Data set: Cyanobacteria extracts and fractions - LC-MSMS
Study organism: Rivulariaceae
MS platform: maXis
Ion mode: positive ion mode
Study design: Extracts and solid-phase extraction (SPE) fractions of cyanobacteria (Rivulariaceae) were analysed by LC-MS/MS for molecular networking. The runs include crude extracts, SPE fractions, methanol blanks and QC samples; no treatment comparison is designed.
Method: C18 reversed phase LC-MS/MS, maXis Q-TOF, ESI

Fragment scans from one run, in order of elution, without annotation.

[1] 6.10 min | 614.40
+++, above 20% of base peak: 614.39
++, 5-20%: 262.91 315.19 340.87 611.38 611.89 612.70

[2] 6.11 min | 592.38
+++, above 20% of base peak: 592.38
++, 5-20%: 262.91 589.43

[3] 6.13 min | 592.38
+++, above 20% of base peak: 592.38
++, 5-20%: 262.91 392.88
+, below 5%: 80.02 330.94 408.77

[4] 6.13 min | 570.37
+++, above 20% of base peak: 570.37
++, 5-20%: 316.89 566.51 568.68

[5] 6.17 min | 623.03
+++, above 20% of base peak: 393.96 477.99 540.00 558.02 623.03
++, 5-20%: 331.95 351.95 413.97 415.97 455.98 475.99 541.01
+, below 5%: 269.92 289.93 373.96 457.98 559.02

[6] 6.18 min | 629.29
+++, above 20% of base peak: 547.36 548.36 627.29 629.29
++, 5-20%: 221.14 373.84 549.36
+, below 5%: 311.24 324.29

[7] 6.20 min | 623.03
+++, above 20% of base peak: 477.98 540.00 558.01 623.03
++, 5-20%: 331.94 351.95 393.96 413.97 415.97 455.98 457.98 475.99 541.01
+, below 5%: 269.92 289.93 290.91 291.93 333.94 373.96 478.99

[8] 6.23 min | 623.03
+++, above 20% of base peak: 393.96 475.99 477.99 540.00 558.01 623.03
++, 5-20%: 289.93 331.94 351.95 395.96 413.97 415.97 455.98 457.98 541.01
+, below 5%: 269.92 290.92 329.95 333.94 353.95 373.96 478.99

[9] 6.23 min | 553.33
+++, above 20% of base peak: 553.33
++, 5-20%: 441.20 442.20 551.26
+, below 5%: 181.01 236.88 278.89 312.87 334.91 523.29

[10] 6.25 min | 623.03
+++, above 20% of base peak: 393.96 475.99 477.99 540.00 558.02 623.03
++, 5-20%: 290.91 331.94 351.95 395.96 413.97 415.97 455.98 541.01
+, below 5%: 269.92 289.93 329.95 353.95 457.98 478.99 559.02

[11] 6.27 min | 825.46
+++, above 20% of base peak: 825.46
++, 5-20%: 414.88 486.82 823.54
+, below 5%: 424.83 470.83 586.97

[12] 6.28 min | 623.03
+++, above 20% of base peak: 477.99 540.00 558.01 623.03
++, 5-20%: 331.94 351.95 393.96 395.96 413.97 415.97 455.98 457.98 475.99 541.01
+, below 5%: 269.92 289.93 290.91

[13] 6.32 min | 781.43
+++, above 20% of base peak: 781.43
++, 5-20%: 157.06 243.11 372.88 378.90 440.89 519.26 642.79 779.52 781.19 781.53

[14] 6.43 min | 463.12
+++, above 20% of base peak: 207.01 223.05 224.05 225.03 226.03 281.04 299.05 300.05
++, 5-20%: 149.02 167.03 208.01 227.00 227.03 266.98 282.04 283.02 285.00 301.05 355.06 356.06
+, below 5%: 265.01 297.07

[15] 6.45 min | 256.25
+++, above 20% of base peak: 256.25
++, 5-20%: 83.06 102.06 103.07 116.08 158.91 172.15 212.22

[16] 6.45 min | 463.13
+++, above 20% of base peak: 223.05 225.03 281.04 299.05
++, 5-20%: 167.03 194.92 207.02 224.05 226.03 227.02 266.99 282.04 285.00 290.86 300.05 301.05 342.90 359.03

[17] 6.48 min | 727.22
+++, above 20% of base peak: 170.99 172.10 227.06 375.09 376.10 377.09
++, 5-20%: 116.03 245.07
+, below 5%: 161.10 171.99 173.10 174.09 189.01 228.07 246.08 247.07 262.90 373.19

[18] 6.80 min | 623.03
+++, above 20% of base peak: 393.96 477.99 540.00 558.01 623.03
++, 5-20%: 289.93 290.91 329.95 331.94 351.95 413.97 415.97 455.98 457.98 475.99 541.01
+, below 5%: 269.92 287.94 309.94 353.95 373.96 395.96

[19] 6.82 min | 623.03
+++, above 20% of base peak: 477.99 540.00 558.02 623.03
++, 5-20%: 289.93 331.94 351.95 393.96 413.97 415.97 455.98 457.98 475.99 541.01
+, below 5%: 269.92 287.93 290.92 291.92 329.95 353.95

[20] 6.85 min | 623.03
+++, above 20% of base peak: 393.96 475.99 477.99 540.00 558.02 623.03
++, 5-20%: 289.93 331.94 351.95 413.97 415.97 455.98 457.98 541.01
+, below 5%: 269.92 290.91 329.95 333.94 353.95 395.96 478.98

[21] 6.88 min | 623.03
+++, above 20% of base peak: 477.99 540.00 558.01 623.03
++, 5-20%: 331.94 351.95 393.96 413.97 415.97 455.98 475.99 541.01
+, below 5%: 289.93 329.95 457.98

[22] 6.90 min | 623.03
+++, above 20% of base peak: 477.99 540.00 558.01 623.03
++, 5-20%: 331.94 351.95 393.96 413.97 415.96 455.98 475.99 541.01
+, below 5%: 289.93 329.95 353.95 395.96 457.98 559.02

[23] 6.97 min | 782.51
+++, above 20% of base peak: 782.50
++, 5-20%: 226.93 779.55 780.56 782.20
+, below 5%: 133.06 158.94 177.09 318.87 372.89 760.14 780.01

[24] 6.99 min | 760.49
+++, above 20% of base peak: 760.49
+, below 5%: 89.03 133.06 216.91 421.23 437.22 443.29 538.35 641.49 642.49 758.51

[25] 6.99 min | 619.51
+++, above 20% of base peak: 393.96 475.99 477.98 540.00 558.01
++, 5-20%: 289.93 331.94 351.95 413.97 415.97 455.98 541.00
+, below 5%: 291.93 329.95 353.95 354.94 395.96 415.43 433.44 457.98 478.98 617.46

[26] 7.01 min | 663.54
+++, above 20% of base peak: 415.42 433.43 434.44
++, 5-20%: 95.06 97.07 109.07 111.09 121.08 123.09 125.11 137.11 151.13 159.04 416.43 451.45 452.45 469.46 487.47 622.02 661.48
+, below 5%: 81.04 141.03

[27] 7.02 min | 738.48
+++, above 20% of base peak: 735.53 738.48
++, 5-20%: 736.54
+, below 5%: 90.95 133.06 177.09 226.94 640.21 685.52 701.49 701.95 702.43 735.98

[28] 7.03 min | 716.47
+++, above 20% of base peak: 716.46
+, below 5%: 50.99 89.03 133.06 144.05 166.07 177.09 188.08 377.20 399.20 716.10 716.14 716.31 716.57 716.76

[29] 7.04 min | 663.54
+++, above 20% of base peak: 415.42 433.43 434.44
++, 5-20%: 81.04 83.05 95.06 97.07 109.00 109.07 111.09 123.09 125.11 137.11 141.03 151.12 416.43 435.44 451.45 487.47
+, below 5%: 135.09 452.45 469.46

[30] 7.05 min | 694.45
+++, above 20% of base peak: 694.45
++, 5-20%: 691.50
+, below 5%: 89.03 133.06 166.07 177.09 188.08 226.93 282.88 433.43 684.87 691.97 692.51 694.62 694.80 694.84

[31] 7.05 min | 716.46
+++, above 20% of base peak: 716.47
+, below 5%: 133.06 200.94 357.19 540.38 657.37 672.93 711.89 716.39

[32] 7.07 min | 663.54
+++, above 20% of base peak: 415.42 433.43 434.44
++, 5-20%: 81.04 83.06 95.06 97.07 109.00 109.07 111.09 123.09 125.11 137.11 141.03 151.13 416.43 435.44 451.45 487.47
+, below 5%: 121.08 159.04 407.42

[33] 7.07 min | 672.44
+++, above 20% of base peak: 672.44
+, below 5%: 89.03 133.06 144.05 166.07 177.09 221.13 355.18 668.62 669.42 669.93 669.97 672.24

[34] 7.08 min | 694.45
+++, above 20% of base peak: 694.45
++, 5-20%: 352.89 691.50
+, below 5%: 90.95 131.04 200.93 226.93 284.84 650.43

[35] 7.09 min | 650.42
+++, above 20% of base peak: 650.42
+, below 5%: 89.03 128.93 133.06 144.05 177.09 377.21 471.32 647.47 648.47

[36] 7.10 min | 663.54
+++, above 20% of base peak: 109.07 415.42 433.43 434.44 622.03 628.41 628.91
++, 5-20%: 81.04 83.06 95.06 97.07 109.00 111.09 125.11 165.14 409.40 416.43 435.45 469.46 487.47 629.41 629.91

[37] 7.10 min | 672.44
+++, above 20% of base peak: 672.44
++, 5-20%: 177.09 262.91 405.24 606.40 669.42
+, below 5%: 200.93 313.20 353.05 409.99 606.89 629.42

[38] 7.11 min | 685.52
+++, above 20% of base peak: 685.53
++, 5-20%: 650.42 650.92 651.43
+, below 5%: 82.91 226.93 365.24 509.46 628.40 651.03 651.93 653.46

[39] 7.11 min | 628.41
+++, above 20% of base peak: 628.41
+, below 5%: 133.06 166.07 177.09 218.91 232.11 333.18 625.05 625.41 625.90

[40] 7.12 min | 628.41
+++, above 20% of base peak: 628.41
+, below 5%: 89.03 133.06 144.05 158.94 177.09 188.08 625.04

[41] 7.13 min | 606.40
+++, above 20% of base peak: 606.39
+, below 5%: 89.03 133.06 166.07 177.09 188.09 200.93 603.44 604.44 606.73

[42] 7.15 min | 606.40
+++, above 20% of base peak: 606.39
+, below 5%: 64.95 89.03 133.06 166.07 177.09 200.93 210.10 336.92 603.39 603.89

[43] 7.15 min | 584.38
+++, above 20% of base peak: 584.38
+, below 5%: 89.03 124.05 133.06 144.05 166.07 177.09 558.01 581.37 584.52

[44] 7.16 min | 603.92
+++, above 20% of base peak: 89.03 200.93 262.91 602.04 602.39

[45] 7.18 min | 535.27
+++, above 20% of base peak: 535.27
++, 5-20%: 223.05 285.00 355.06 507.27
+, below 5%: 73.02 225.03 266.99 281.04 286.00 299.05 356.06 433.20 434.24 435.25 436.25 447.21 448.22 461.23 462.24 506.23 508.28

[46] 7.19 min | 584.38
+++, above 20% of base peak: 584.38
+, below 5%: 124.05 132.96 226.93 349.18 355.06 417.02 558.01 569.21

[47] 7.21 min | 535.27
+++, above 20% of base peak: 535.27
++, 5-20%: 507.27 508.28
+, below 5%: 194.92 223.05 225.03 266.98 285.00 286.00 299.05 355.06 433.20 434.24 435.25 436.25 447.21 448.22 461.22 462.23 506.23 509.28 533.25

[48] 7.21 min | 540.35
+++, above 20% of base peak: 540.35
++, 5-20%: 537.27
+, below 5%: 73.01 89.03 133.06 177.09 200.94 221.12 223.04 224.05 225.04 264.26 285.00 286.00 299.05 355.06 356.06 357.06 421.23 538.27 540.27 540.53

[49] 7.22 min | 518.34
+++, above 20% of base peak: 518.34
+, below 5%: 82.91 89.03 124.06 133.06 166.07 167.03 299.05 333.18 353.16 399.26 515.34 515.40 516.33

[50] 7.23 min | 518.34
+++, above 20% of base peak: 518.34
+, below 5%: 89.03 133.06 144.05 166.07 184.87 188.08 194.91 299.04 515.33 515.83 516.40 518.27 518.70

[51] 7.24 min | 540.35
+++, above 20% of base peak: 200.93 540.35
++, 5-20%: 223.05 225.03 264.25 266.98 286.00 287.00 311.28 355.06 356.06 358.06 371.10 537.27
+, below 5%: 158.95 283.24 300.05 372.10 373.08 537.59 538.29 540.54

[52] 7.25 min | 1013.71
+++, above 20% of base peak: 1013.70
++, 5-20%: 226.94
+, below 5%: 200.93

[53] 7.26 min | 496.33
+++, above 20% of base peak: 496.33
+, below 5%: 89.03 90.95 133.06 158.94 166.07 177.09 184.87 226.93 354.26 481.27 493.22 493.32 493.82

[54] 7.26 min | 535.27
+++, above 20% of base peak: 535.27
++, 5-20%: 435.25 447.21 507.27
+, below 5%: 206.03 225.03 262.91 266.98 282.27 285.00 299.04 355.06 419.18 433.20 434.24 437.25 448.21 461.23 463.29 508.28 533.26 533.35

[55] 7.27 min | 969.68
+++, above 20% of base peak: 969.67
++, 5-20%: 158.94
+, below 5%: 294.92 603.59 921.57

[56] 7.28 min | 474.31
+++, above 20% of base peak: 474.31
+, below 5%: 89.03 133.06 144.05 157.06 158.94 166.07 184.87 200.93 221.12 251.03 307.10 471.31

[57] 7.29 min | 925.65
+++, above 20% of base peak: 925.65
+, below 5%: 226.94 417.12 582.77

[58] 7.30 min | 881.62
+++, above 20% of base peak: 881.62
+, below 5%: 177.10 226.93 879.57 881.50

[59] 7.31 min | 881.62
+++, above 20% of base peak: 881.62
+, below 5%: 881.38 881.75

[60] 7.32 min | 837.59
+++, above 20% of base peak: 837.60
+, below 5%: 226.94 430.84

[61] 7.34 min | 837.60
+++, above 20% of base peak: 837.60
+, below 5%: 80.92 216.90 226.93

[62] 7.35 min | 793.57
+++, above 20% of base peak: 793.57
+, below 5%: 437.18 597.48 793.44 793.79

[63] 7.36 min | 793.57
+++, above 20% of base peak: 793.57
+, below 5%: 437.19 597.47 598.47 791.53
